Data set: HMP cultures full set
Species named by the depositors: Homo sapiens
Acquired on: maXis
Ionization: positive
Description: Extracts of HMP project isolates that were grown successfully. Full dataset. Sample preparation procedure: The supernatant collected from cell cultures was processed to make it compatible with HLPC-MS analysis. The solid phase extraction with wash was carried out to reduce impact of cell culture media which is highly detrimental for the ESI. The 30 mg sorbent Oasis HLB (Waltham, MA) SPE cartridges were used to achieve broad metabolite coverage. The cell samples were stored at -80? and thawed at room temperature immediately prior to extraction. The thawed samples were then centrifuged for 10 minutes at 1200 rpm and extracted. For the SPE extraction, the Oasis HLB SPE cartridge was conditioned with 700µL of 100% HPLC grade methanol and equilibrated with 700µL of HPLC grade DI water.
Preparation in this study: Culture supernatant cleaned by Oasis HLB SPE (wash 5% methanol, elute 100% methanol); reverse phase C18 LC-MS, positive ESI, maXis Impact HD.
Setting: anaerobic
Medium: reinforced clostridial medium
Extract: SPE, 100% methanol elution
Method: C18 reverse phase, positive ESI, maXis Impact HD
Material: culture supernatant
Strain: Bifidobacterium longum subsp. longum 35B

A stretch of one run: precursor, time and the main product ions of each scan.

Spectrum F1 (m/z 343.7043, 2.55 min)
strong (>30%): 142.0979 214.1309 229.1554
medium (5-30%): 112.0865 127.0865 156.0949 169.1083 186.1351 197.1043 230.1596

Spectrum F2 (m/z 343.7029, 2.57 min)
strong (>30%): 214.1295 229.1541
medium (5-30%): 86.0947 112.0853 142.0962 156.0956 169.1089 186.1346 230.1558 311.1850

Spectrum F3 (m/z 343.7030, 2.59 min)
strong (>30%): 86.0943 142.0977 214.1286 217.1294 229.1534 230.1554
medium (5-30%): 139.0892 183.1464 215.1370 311.1807

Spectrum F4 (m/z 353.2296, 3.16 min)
strong (>30%): 353.2289
medium (5-30%): 167.0842 196.0734 211.1457 214.1090 263.1582 265.0620 305.1092 323.1595 335.1550

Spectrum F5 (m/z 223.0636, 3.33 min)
strong (>30%): 209.0126 223.0645
medium (5-30%): 119.0835 152.0213 155.0148 178.9669 190.9985 197.0133 205.0648 215.0225

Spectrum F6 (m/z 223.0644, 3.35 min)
strong (>30%): 194.9945 223.0643
medium (5-30%): 91.0550 139.0159 151.0217 159.9572 162.0262 177.0497 181.1462 191.0100

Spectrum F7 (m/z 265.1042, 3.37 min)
strong (>30%): 265.1061
medium (5-30%): 115.1115 128.9839 150.0474 153.0287 161.1193 190.0116 207.0343 222.9449 225.0466

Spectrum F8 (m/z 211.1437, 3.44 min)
strong (>30%): 211.1454
medium (5-30%): 84.9597 86.0949 138.1300 154.0706 199.0901
weak (<5%): 98.0609 125.9846 183.1530 187.0836

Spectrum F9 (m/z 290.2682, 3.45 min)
strong (>30%): 290.2703
medium (5-30%): 88.0733 114.0936 132.0101 143.0590 171.0136 242.2465 242.2818 243.2507 273.9921

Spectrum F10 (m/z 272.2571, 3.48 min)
strong (>30%): 254.2500 272.2604
medium (5-30%): 86.0575 129.0669 185.1222 211.1432 233.1210 247.1291 248.1237 249.1406

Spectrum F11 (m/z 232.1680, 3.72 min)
strong (>30%): 232.1710
medium (5-30%): 84.9576 98.0568 117.0676 119.0843 128.0278 158.9998 181.0895 201.0655 214.0919

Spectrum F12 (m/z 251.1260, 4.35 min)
strong (>30%): 251.1277
medium (5-30%): 117.9860 124.9889 132.9651 133.0690 140.0505 149.0157 166.0376 194.9259 247.0492

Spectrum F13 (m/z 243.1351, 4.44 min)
strong (>30%): 243.1346
medium (5-30%): 98.0607 115.0372 120.0810 155.1089 160.9862 181.1767 217.1390 226.1784

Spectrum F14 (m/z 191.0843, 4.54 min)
strong (>30%): 191.0855
medium (5-30%): 146.9956 149.0136 149.9313 165.0680 167.0207 168.0656 169.0631 179.0312 181.9017

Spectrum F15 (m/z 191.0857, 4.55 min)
strong (>30%): 191.0843
medium (5-30%): 131.0323 131.0814 149.0215 168.0562 169.9509 189.0695 189.0909

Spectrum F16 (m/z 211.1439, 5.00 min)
strong (>30%): 211.1454
medium (5-30%): 86.0941 111.0499 183.1543
weak (<5%): 115.9251 127.0859 150.9364 189.0844 193.1192 195.0949

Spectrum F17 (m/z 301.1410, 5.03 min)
strong (>30%): 301.1430
medium (5-30%): 74.9288 102.9491 102.9644 184.1712 197.1295 243.1281 248.9413 252.9560 277.1239

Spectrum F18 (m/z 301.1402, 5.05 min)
strong (>30%): 301.1437
medium (5-30%): 79.0493 169.0040 181.9902 220.8853 231.1283 231.9601 234.0332 282.2672 299.0946

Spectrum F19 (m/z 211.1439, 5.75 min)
strong (>30%): 211.1459
medium (5-30%): 86.0945 98.0581 131.9246 137.0714 154.0746 169.0718 183.1493 184.0942 209.1166

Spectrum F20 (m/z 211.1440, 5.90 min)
strong (>30%): 211.1461
medium (5-30%): 88.1019 98.0620 138.1249 155.1578 183.1503 189.0860
weak (<5%): 138.1040 139.0824 192.1053

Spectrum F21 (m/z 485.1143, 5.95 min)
strong (>30%): 485.1123
weak (<5%): 212.1407 222.9468 227.0372 231.0093 272.9643 278.1401 299.0536 441.3370 466.9813

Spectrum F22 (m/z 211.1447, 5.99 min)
strong (>30%): 211.1461
medium (5-30%): 86.0972 154.0773
weak (<5%): 98.0586 149.9365 155.1467 156.8832 169.9574 178.0720 184.1433

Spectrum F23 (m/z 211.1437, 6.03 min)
strong (>30%): 211.1453
medium (5-30%): 86.0945 98.0582 114.0899 125.0722 155.0731 173.1543
weak (<5%): 81.0431 175.0384 191.0144

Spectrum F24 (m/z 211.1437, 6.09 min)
strong (>30%): 211.1451
medium (5-30%): 86.0989 125.9768 154.0739 183.1449 194.9625
weak (<5%): 161.9475

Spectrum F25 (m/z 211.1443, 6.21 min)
strong (>30%): 211.1452
medium (5-30%): 86.0953 138.1344 154.0680
weak (<5%): 143.9987 153.0555 164.0708 189.0852

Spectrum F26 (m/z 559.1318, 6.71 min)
strong (>30%): 559.1326
medium (5-30%): 373.0992
weak (<5%): 223.0640 227.0371 268.9989 287.0038 299.0655 356.0670 357.0744 372.1040

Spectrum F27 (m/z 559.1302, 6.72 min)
strong (>30%): 559.1283
medium (5-30%): 80.9444 168.0524 226.0623 297.0752 298.0849 355.0613 371.1041 372.1075 374.0984

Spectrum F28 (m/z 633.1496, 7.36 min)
strong (>30%): 633.1495
medium (5-30%): 225.0408
weak (<5%): 80.9469 223.0614 225.0641 286.0092 299.0885 357.0671 371.1044 373.1008

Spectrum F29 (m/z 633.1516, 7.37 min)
strong (>30%): 633.1470
weak (<5%): 210.0142 227.0473 268.9872 299.0596 357.0686 358.0628 371.0968 433.0848 447.1454

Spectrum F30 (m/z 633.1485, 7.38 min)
strong (>30%): 633.1506
medium (5-30%): 225.9901 373.0938
weak (<5%): 227.0404 341.3710 355.0679 357.0714 371.0976 413.3347 568.3253
